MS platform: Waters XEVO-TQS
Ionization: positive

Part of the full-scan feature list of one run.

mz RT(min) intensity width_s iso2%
832.690 4.13 9.3e6 10 -
832.946 4.13 8.6e6 11 -
800.367 4.13 8.0e6 20 -
800.431 4.15 8.2e6 13 -
335.396 4.16 8.7e6 7 -
144.875 4.18 1.0e7 39 -
335.076 4.20 9.2e6 20 -
460.480 4.20 8.5e6 16 -
761.131 4.23 1.1e7 38 -
751.338 4.23 8.9e6 20 -
832.882 4.23 8.0e6 21 -
761.323 4.25 9.5e6 4 -
710.118 4.25 9.0e6 20 -
800.239 4.27 9.4e6 13 -
570.579 4.27 9.3e6 7 -
335.012 4.27 7.8e6 8 -
306.140 4.27 7.8e6 8 -
460.223 4.30 1.0e7 34 -
460.287 4.30 9.1e6 4 -
831.602 4.30 7.9e6 8 -
267.666 4.32 9.4e6 69 -
687.139 4.32 9.4e6 17 -
270.034 4.32 9.2e6 52 -
305.820 4.32 9.0e6 28 -
269.970 4.34 1.0e7 61 -
800.879 4.34 9.0e6 8 -
144.619 4.34 8.6e6 5 -
144.811 4.36 1.0e7 56 -
145.131 4.36 9.8e6 15 -
610.393 4.36 9.5e6 23 -
269.586 4.36 8.2e6 4 -
145.003 4.37 1.2e7 90 -
269.906 4.37 1.1e7 38 -
145.067 4.37 1.0e7 76 -
269.778 4.37 1.0e7 14 -
610.713 4.37 8.7e6 11 -
362.858 4.37 8.6e6 13 -
144.683 4.39 9.5e6 19 -
269.714 4.39 9.0e6 16 -
487.877 4.41 8.7e6 48 -
709.990 4.43 1.0e7 47 -
570.195 4.43 9.0e6 17 -
460.031 4.43 8.6e6 24 -
270.098 4.45 9.6e6 46 -
570.515 4.45 8.8e6 7 -
832.562 4.45 8.2e6 8 -
460.287 4.46 9.5e6 8 -
800.559 4.46 8.0e6 13 -
800.687 4.48 1.0e7 22 -
346.086 4.48 8.5e6 8 -
710.182 4.48 8.4e6 14 -
346.150 4.48 7.9e6 16 -
387.760 4.50 8.7e6 13 -
832.434 4.52 1.0e7 4 -
570.323 4.52 8.4e6 12 -
709.798 4.53 8.7e6 8 -
611.097 4.53 8.5e6 12 -
801.007 4.53 8.5e6 6 -
460.159 4.55 9.7e6 6 -
800.239 4.55 9.7e6 7 -
346.214 4.55 7.9e6 8 -
710.310 4.59 8.9e6 13 -
832.690 4.59 7.8e6 11 -
179.318 4.60 8.8e6 32 -
460.352 4.60 8.6e6 7 -
534.157 4.62 9.2e6 10 -
306.204 4.62 9.2e6 7 -
570.451 4.62 8.4e6 10 -
570.579 4.66 8.7e6 11 -
832.242 4.66 8.3e6 8 -
460.159 4.66 7.9e6 6 -
709.925 4.67 1.0e7 49 -
800.431 4.67 9.7e6 13 -
306.140 4.67 8.8e6 13 -
534.093 4.67 8.8e6 10 -
831.602 4.69 1.2e7 20 -
832.434 4.69 8.6e6 13 -
534.029 4.71 9.6e6 12 -
800.303 4.71 9.1e6 8 -
570.195 4.71 8.5e6 6 -
799.855 4.73 1.2e7 194 -
306.268 4.73 8.6e6 15 -
832.946 4.74 9.6e6 12 -
325.857 4.74 9.2e6 11 -
335.140 4.74 8.9e6 18 -
460.352 4.76 9.5e6 13 -
710.246 4.76 9.3e6 24 -
751.466 4.78 8.7e6 21 -
800.111 4.80 1.0e7 135 -
570.387 4.80 9.5e6 15 -
832.818 4.80 8.9e6 16 -
832.498 4.80 8.5e6 19 -
761.387 4.80 8.2e6 6 -
800.815 4.82 9.7e6 19 -
335.076 4.82 9.2e6 12 -
577.940 4.82 8.9e6 17 -
799.407 4.83 1.2e7 250 -
401.843 4.83 1.1e7 59 -
578.324 4.83 8.7e6 8 -
801.007 4.83 8.1e6 19 -
